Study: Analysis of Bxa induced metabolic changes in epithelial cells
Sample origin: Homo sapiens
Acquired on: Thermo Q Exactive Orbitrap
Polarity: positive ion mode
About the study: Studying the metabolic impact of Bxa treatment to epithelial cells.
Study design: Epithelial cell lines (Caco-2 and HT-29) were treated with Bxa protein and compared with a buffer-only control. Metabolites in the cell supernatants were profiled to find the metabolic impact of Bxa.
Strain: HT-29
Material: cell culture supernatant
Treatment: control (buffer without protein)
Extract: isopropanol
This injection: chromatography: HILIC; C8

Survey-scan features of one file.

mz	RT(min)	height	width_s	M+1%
627.143	8.11	6.3e4	2	41
516.152	8.11	3.5e4	2	36
779.219	8.11	3.4e4	5	-
787.206	8.11	2.8e4	2	78
612.171	8.11	2.0e4	2	-
711.669	8.11	1.9e4	1	124
203.114	8.12	4.0e4	3	-
353.084	8.12	2.0e4	10	-
168.006	8.13	5.6e4	9	-
76.076	8.13	5.0e4	2	-
127.050	8.13	2.1e4	4	-
338.113	8.15	3.3e4	10	-
146.523	8.16	2.0e4	3	-
293.146	8.16	6.9e4	3	14
102.055	8.17	1.3e5	4	-
85.028	8.17	3.1e4	4	-
131.047	8.17	1.0e5	4	-
477.162	8.17	5.3e4	4	-
331.093	8.17	3.6e4	6	-
219.134	8.18	5.1e4	3	-
80.049	8.18	2.9e4	3	-
129.066	8.18	4.5e4	5	-
173.453	8.18	3.0e4	5	-
483.179	8.18	2.7e4	6	-
147.632	8.18	2.1e4	4	-
146.523	8.19	2.2e4	2	-
147.073	8.20	1.6e5	3	-
315.128	8.21	2.1e5	9	9
187.030	8.21	1.5e5	9	-
505.161	8.21	7.7e4	7	-
169.065	8.21	2.2e4	3	-
169.056	8.22	8.9e4	1	-
217.130	8.22	2.2e4	3	-
124.087	8.23	1.9e5	3	-
516.152	8.23	4.3e4	6	36
144.102	8.24	2.8e4	5	-
202.069	8.25	2.6e4	7	-
117.074	8.25	1.6e5	2	4
160.034	8.25	3.3e4	3	-
479.051	8.25	2.4e4	12	-
175.119	8.25	2.2e4	7	-
152.070	8.26	6.6e4	4	-
451.104	8.26	3.6e4	5	-
627.143	8.26	3.1e4	5	-
503.097	8.26	2.6e4	7	-
524.135	8.26	2.0e4	6	52
196.170	8.27	1.9e5	6	-
289.293	8.27	4.5e4	8	-
443.118	8.27	1.5e5	7	27
316.321	8.27	8.7e4	9	-
527.645	8.27	8.6e4	7	7
619.657	8.27	4.3e4	7	-
695.695	8.27	3.7e4	9	-
611.169	8.28	1.5e5	8	47
535.130	8.28	1.2e5	6	34
144.982	8.28	5.8e4	8	-
202.078	8.28	2.6e4	15	-
544.120	8.28	2.3e4	7	-
86.096	8.29	1.0e5	8	-
74.096	8.29	6.9e4	8	-
180.087	8.29	3.8e4	15	-
259.028	8.29	3.5e4	8	-
779.721	8.29	2.0e4	7	-
528.146	8.29	8.7e4	8	15
158.027	8.29	8.1e4	16	-
228.196	8.29	2.3e4	6	-
595.131	8.29	2.1e4	5	21
248.164	8.30	5.8e4	7	14
240.121	8.30	3.3e4	3	-
427.079	8.30	3.2e4	6	-
317.325	8.30	1.9e4	7	-
151.048	8.31	1.0e5	2	-
226.952	8.31	2.0e4	9	-
276.144	8.31	4.9e4	4	14
327.015	8.33	2.9e4	8	-
268.052	8.34	2.4e4	3	-
170.033	8.35	1.3e5	1	-
243.184	8.37	5.7e4	3	-
207.207	8.38	5.9e4	2	9
198.185	8.38	1.9e5	3	-
160.133	8.38	1.6e5	2	8
490.161	8.38	2.9e4	4	16
322.110	8.39	4.7e4	4	11
344.092	8.39	2.0e4	3	-
453.180	8.40	6.4e4	3	12
438.180	8.40	3.9e4	2	20
176.041	8.40	3.8e4	3	-
475.162	8.40	2.3e4	3	-
416.198	8.40	2.1e5	2	12
133.074	8.40	5.2e4	3	-
307.110	8.40	4.1e4	3	-
547.268	8.40	3.9e4	2	-
90.055	8.41	1.5e5	4	3
524.217	8.42	1.2e5	1	15
124.087	8.42	5.4e4	3	-
561.198	8.42	3.6e4	2	-
152.022	8.42	3.5e4	4	-
415.129	8.42	2.0e4	1	-
393.147	8.42	1.6e5	1	10
632.235	8.42	9.4e4	1	-
430.129	8.42	5.1e4	2	-
669.217	8.42	4.9e4	1	-
585.192	8.42	3.6e4	1	-
160.097	8.42	3.3e4	3	-
567.202	8.42	2.8e4	1	-
465.647	8.42	2.8e4	1	-
740.254	8.43	1.8e5	1	23
620.710	8.43	1.7e5	1	48
517.140	8.43	8.8e4	2	13
628.697	8.43	6.3e4	1	57
686.245	8.43	5.7e4	1	58
740.756	8.43	5.6e4	1	75
501.668	8.43	4.9e4	1	-
748.241	8.43	4.4e4	1	57
408.147	8.43	2.8e4	2	-
330.065	8.43	2.7e4	2	-
371.165	8.43	1.8e5	2	13
609.719	8.43	3.5e4	1	-
200.103	8.44	1.1e5	1	-
349.183	8.44	6.4e4	2	18
256.061	8.45	4.4e4	5	-
256.077	8.45	3.7e4	4	-
242.100	8.45	1.3e5	5	-
241.093	8.46	1.9e5	6	-
237.087	8.46	2.5e4	2	-
690.273	8.46	2.1e4	4	-
84.044	8.47	2.0e5	4	-
240.088	8.47	1.4e5	5	-
190.119	8.47	2.9e4	4	-
696.290	8.47	2.8e4	3	32
172.108	8.47	2.5e4	4	-
101.071	8.47	2.4e4	4	-
129.066	8.47	2.4e4	4	-
183.076	8.48	1.6e5	4	13
473.176	8.48	1.3e5	5	-
491.140	8.48	8.1e4	4	-
173.092	8.48	5.6e4	3	-
710.242	8.48	5.6e4	4	21
258.074	8.48	3.9e4	5	-
246.073	8.48	3.3e4	3	-
473.167	8.48	3.0e4	4	-
108.804	8.48	2.3e4	3	-
732.224	8.48	2.0e4	4	-
108.806	8.48	1.9e4	3	-
364.183	8.48	4.5e4	4	-
173.452	8.48	4.3e4	3	-
89.071	8.48	3.8e4	4	-
155.081	8.48	3.0e4	3	-
355.624	8.48	2.4e4	2	-
217.115	8.49	4.4e4	2	-
274.033	8.49	3.8e4	5	-
166.050	8.49	3.2e4	3	-
708.246	8.49	1.0e5	4	30
354.627	8.49	4.3e4	4	-
302.066	8.49	2.9e4	5	-
159.076	8.50	1.9e5	4	-
315.060	8.50	1.1e5	5	17
493.136	8.50	4.5e4	3	-
393.210	8.50	4.2e4	3	-
173.454	8.50	3.5e4	3	-
175.108	8.50	1.4e5	2	-
257.067	8.50	6.7e4	5	-
189.123	8.50	6.5e4	3	-
148.097	8.50	5.6e4	8	-
730.228	8.50	3.1e4	5	37
474.180	8.50	2.3e4	5	-
220.120	8.51	5.9e4	2	-
415.192	8.51	3.5e4	3	-
513.122	8.51	2.4e4	5	-
146.081	8.51	1.2e5	4	-
495.158	8.51	9.6e4	6	18
718.272	8.51	3.1e4	3	-
414.196	8.52	2.9e4	2	-
197.090	8.52	1.3e5	1	8
278.052	8.52	1.0e5	5	8
198.085	8.52	7.7e4	4	7
169.058	8.52	6.0e4	8	-
609.719	8.52	3.9e4	2	66
756.228	8.52	3.0e4	2	34
211.105	8.52	2.2e4	2	-
628.697	8.53	1.2e5	2	52
517.140	8.53	1.0e5	3	19
748.241	8.53	6.6e4	2	50
617.702	8.53	4.2e4	2	48
737.247	8.53	3.1e4	1	53
213.064	8.53	2.8e4	2	-
498.158	8.53	2.6e4	2	-
337.042	8.53	2.2e4	11	-
740.756	8.53	9.1e4	2	69
501.668	8.53	8.5e4	2	-
509.153	8.53	7.1e4	2	11
140.996	8.53	6.7e4	3	-
381.622	8.53	3.8e4	3	43
704.736	8.53	2.7e4	2	44
509.655	8.53	2.0e4	2	37
170.092	8.54	3.7e4	4	-
330.065	8.54	3.4e4	7	-
585.192	8.54	3.2e4	2	42
408.147	8.54	2.3e4	4	-
364.003	8.55	2.1e4	9	-
